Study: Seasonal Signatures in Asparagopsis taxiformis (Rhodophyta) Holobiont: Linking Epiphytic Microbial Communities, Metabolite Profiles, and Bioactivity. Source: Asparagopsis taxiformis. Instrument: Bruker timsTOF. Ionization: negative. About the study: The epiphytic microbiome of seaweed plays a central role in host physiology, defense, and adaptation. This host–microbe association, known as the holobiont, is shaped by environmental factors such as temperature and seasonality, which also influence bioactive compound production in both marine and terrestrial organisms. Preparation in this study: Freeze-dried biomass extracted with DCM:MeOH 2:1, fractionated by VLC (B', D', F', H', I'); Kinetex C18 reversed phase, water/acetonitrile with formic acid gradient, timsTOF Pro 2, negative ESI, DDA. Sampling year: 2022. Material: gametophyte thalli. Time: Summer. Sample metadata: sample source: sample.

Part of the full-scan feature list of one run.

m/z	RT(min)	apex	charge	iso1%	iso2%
156.9434	0.22	1.3e3	-	-	-
162.9602	0.33	1.2e3	-	-	-
372.8223	0.52	2.7e3	-	-	-
284.8212	0.54	3.1e3	-	-	-
255.2336	0.61	1.5e3	-	-	-
344.6738	0.63	1.5e3	-	-	-
342.6758	0.65	2.6e3	-	-	-
227.8313	0.69	1.6e3	-	-	-
222.8193	0.69	1.4e3	-	-	-
212.8961	0.83	3.2e3	-	-	-
216.8914	0.83	1.6e3	-	-	-
259.8474	1.04	1.6e3	-	-	-
201.0258	1.28	2.2e3	-	-	-
334.8967	1.35	1.8e3	-	-	-
228.8333	1.69	1.4e3	-	-	-
174.9926	1.90	1.2e3	-	-	-
206.8624	2.26	2.8e3	-	-	-
140.9194	2.36	1.6e3	-	-	-
202.8674	2.37	3.0e3	-	-	-
118.9116	2.58	1.4e3	-	-	-
164.8992	2.58	1.2e3	-	-	-
162.9013	2.63	1.0e3	-	-	-
394.8511	3.04	1.3e3	-	-	-
162.9015	3.09	1.2e3	-	-	-
226.8343	3.35	1.2e3	-	-	-
308.8362	3.46	2.3e3	-	-	-
296.8180	3.46	1.5e3	-	-	-
251.8162	3.53	2.0e3	-	-	-
294.8206	3.58	1.9e3	-	-	-
186.8991	3.58	1.3e3	-	-	-
296.8185	3.61	1.5e3	-	-	-
254.7501	3.71	1.9e3	-	-	-
310.8340	3.75	1.5e3	-	-	-
194.8765	3.75	1.2e3	-	-	-
346.7789	3.83	1.3e3	-	-	-
272.8230	3.92	2.5e3	-	-	-
394.8514	3.94	1.7e3	-	-	-
290.8475	3.94	1.2e3	-	-	-
276.8186	3.97	3.1e3	-	-	-
248.7561	3.97	1.8e3	-	-	-
184.8833	3.97	1.3e3	-	-	-
140.9784	4.04	1.2e3	-	-	-
398.8102	4.04	1.2e3	-	-	-
346.7792	4.06	1.3e3	-	-	-
372.8231	4.07	1.7e3	-	-	-
238.8264	4.14	2.0e3	-	-	-
100.9858	4.19	1.4e3	-	-	-
420.1876	4.30	2.5e3	-	-	-
310.7751	4.35	2.2e3	-	-	-
354.7839	4.38	1.4e3	-	-	-
100.9858	4.38	1.2e3	-	-	-
340.7682	4.40	1.6e3	-	-	-
293.7681	4.40	1.4e3	-	-	-
338.7702	4.47	1.2e3	-	-	-
295.7662	4.48	1.3e3	-	-	-
286.7707	4.52	3.1e3	-	-	-
140.9782	4.52	1.5e3	-	-	-
312.7729	4.54	1.7e3	-	-	-
328.7824	4.55	1.5e3	-	-	-
280.7780	4.57	3.6e3	-	-	-
204.9134	4.64	1.4e3	-	-	-
346.7790	4.79	2.6e3	-	-	-
242.1768	4.83	3.1e3	-	-	-
344.7809	4.83	2.5e3	-	-	-
376.7260	4.83	2.0e3	-	-	-
346.7347	4.86	1.7e3	-	-	-
284.8318	4.86	1.4e3	-	-	-
182.8857	4.88	3.0e3	-	-	-
264.8101	4.88	2.0e3	-	-	-
386.7455	4.88	2.0e3	-	-	-
288.7898	4.88	1.6e3	-	-	-
118.8906	4.90	3.1e3	-	-	-
286.7365	4.90	2.4e3	-	-	-
138.8753	4.90	2.1e3	-	-	-
390.7413	4.90	2.0e3	-	-	-
136.8778	4.90	1.8e3	-	-	-
186.8809	4.90	1.6e3	-	-	-
388.7434	4.92	2.5e3	-	-	-
169.1235	5.01	3.3e3	-	-	-
328.7825	5.01	1.7e3	-	-	-
182.9887	5.01	1.5e3	-	-	-
140.9194	5.07	2.8e3	-	-	-
188.9055	5.07	1.3e3	-	-	-
222.8179	5.15	1.3e3	-	-	-
434.7469	5.15	1.2e3	-	-	-
299.0449	5.18	1.6e3	-	-	-
394.7540	5.18	1.4e3	-	-	-
284.7349	5.20	2.2e3	-	-	-
218.8314	5.20	1.9e3	-	-	-
414.6817	5.20	1.5e3	-	-	-
182.9890	5.22	1.3e3	-	-	-
434.6916	5.24	2.3e3	-	-	-
214.8353	5.24	2.3e3	-	-	-
390.6842	5.26	2.6e3	-	-	-
430.6955	5.26	2.2e3	-	-	-
388.6859	5.26	2.1e3	-	-	-
392.6823	5.28	1.8e3	-	-	-
416.6800	5.30	3.6e3	-	-	-
221.0674	5.30	2.2e3	-	-	-
602.5133	5.30	1.7e3	-	-	-
432.6937	5.34	3.2e3	-	-	-
310.7575	5.34	2.7e3	-	-	-
308.7596	5.34	2.6e3	-	-	-
600.5164	5.34	1.2e3	-	-	-
369.6806	5.36	2.1e3	-	-	-
276.8193	5.36	1.4e3	-	-	-
274.8211	5.36	1.2e3	-	-	-
261.0599	5.40	2.3e3	-	-	-
440.1819	5.42	3.6e3	-	-	-
230.8718	5.42	2.5e3	-	-	-
144.9649	5.42	2.0e3	-	-	-
309.1717	5.44	2.4e3	-	-	-
220.1469	5.48	3.5e3	-	-	-
395.0840	5.48	3.2e3	-	-	-
375.1003	5.48	3.1e3	-	-	-
397.0821	5.48	3.1e3	-	-	-
355.1514	5.48	2.9e3	-	-	-
276.7997	5.56	2.4e3	-	-	-
380.7150	5.57	2.6e3	-	-	-
188.9056	5.57	2.4e3	-	-	-
163.8967	5.57	1.6e3	-	-	-
290.8481	5.61	3.2e3	-	-	-
372.7132	5.62	3.2e3	-	-	-
332.8387	5.62	2.6e3	-	-	-
164.8994	5.62	2.5e3	-	-	-
204.9712	5.66	1.2e3	-	-	-
270.9432	5.76	1.3e3	-	-	-
394.8517	5.81	2.5e3	-	-	-
328.8804	5.83	2.6e3	-	-	-
288.8873	5.85	1.3e3	-	-	-
162.9014	5.86	2.3e3	-	-	-
204.9706	5.88	1.4e3	-	-	-
376.9073	5.93	1.5e3	-	-	-
222.9154	5.95	3.0e3	-	-	-
522.8071	5.99	1.3e3	-	-	-
518.0922	6.01	2.3e3	-	-	-
520.0910	6.01	2.3e3	-	-	-
138.9407	6.01	2.1e3	-	-	-
626.0227	6.01	1.7e3	-	-	-
546.8261	6.01	1.7e3	-	-	-
624.0232	6.01	1.5e3	-	-	-
248.8148	6.01	1.5e3	-	-	-
117.9290	6.01	1.2e3	-	-	-
612.7974	6.03	2.0e3	-	-	-
434.8455	6.03	1.7e3	-	-	-
352.8639	6.03	1.2e3	-	-	-
124.9246	6.04	2.7e3	-	-	-
126.9222	6.04	2.3e3	-	-	-
360.7544	6.04	1.4e3	-	-	-
500.8157	6.08	1.4e3	-	-	-
227.1290	6.09	2.9e3	-	-	-
206.8317	6.09	2.1e3	-	-	-
209.1549	6.11	2.6e3	-	-	-
218.9313	6.11	2.4e3	-	-	-
163.8966	6.11	1.6e3	-	-	-
502.7764	6.13	1.4e3	-	-	-
330.8405	6.15	2.6e3	-	-	-
436.8049	6.15	1.8e3	-	-	-
438.8030	6.17	2.1e3	-	-	-
140.9195	6.17	1.9e3	-	-	-
504.7752	6.17	1.6e3	-	-	-
396.8123	6.18	2.8e3	-	-	-
224.8761	6.18	2.6e3	-	-	-
292.8461	6.18	2.5e3	-	-	-
277.1811	6.20	1.9e3	-	-	-
248.7560	6.20	1.5e3	-	-	-
398.8104	6.22	2.7e3	-	-	-
269.2130	6.22	2.1e3	-	-	-
208.8294	6.22	2.1e3	-	-	-
165.8948	6.24	1.6e3	-	-	-
136.8778	6.24	1.5e3	-	-	-
326.9068	6.27	2.8e3	-	-	-
184.9683	6.27	1.6e3	-	-	-
117.9288	6.31	1.7e3	-	-	-
352.8635	6.31	1.5e3	-	-	-
246.9430	6.31	1.5e3	-	-	-
416.8423	6.33	2.6e3	-	-	-
310.9354	6.33	1.5e3	-	-	-
246.8989	6.33	1.2e3	-	-	-
194.9062	6.33	1.2e3	-	-	-
239.0602	6.35	3.6e3	-	-	-
310.8783	6.35	2.8e3	-	-	-
522.8084	6.35	1.4e3	-	-	-
546.8262	6.36	1.9e3	-	-	-
288.8875	6.36	1.4e3	-	-	-
456.8353	6.38	2.0e3	-	-	-
506.8328	6.40	3.3e3	-	-	-
162.9604	6.40	3.0e3	-	-	-
612.7979	6.40	1.8e3	-	-	-
422.6575	6.42	3.5e3	-	-	-
204.9136	6.42	3.5e3	-	-	-
144.9756	6.42	1.8e3	-	-	-
416.8997	6.42	1.5e3	-	-	-
350.8710	6.43	2.9e3	-	-	-
244.9060	6.43	2.6e3	-	-	-
166.9576	6.43	2.0e3	-	-	-
376.9076	6.43	1.5e3	-	-	-
216.8329	6.43	1.5e3	-	-	-
204.9712	6.43	1.4e3	-	-	-
100.9858	6.45	3.4e3	-	-	-
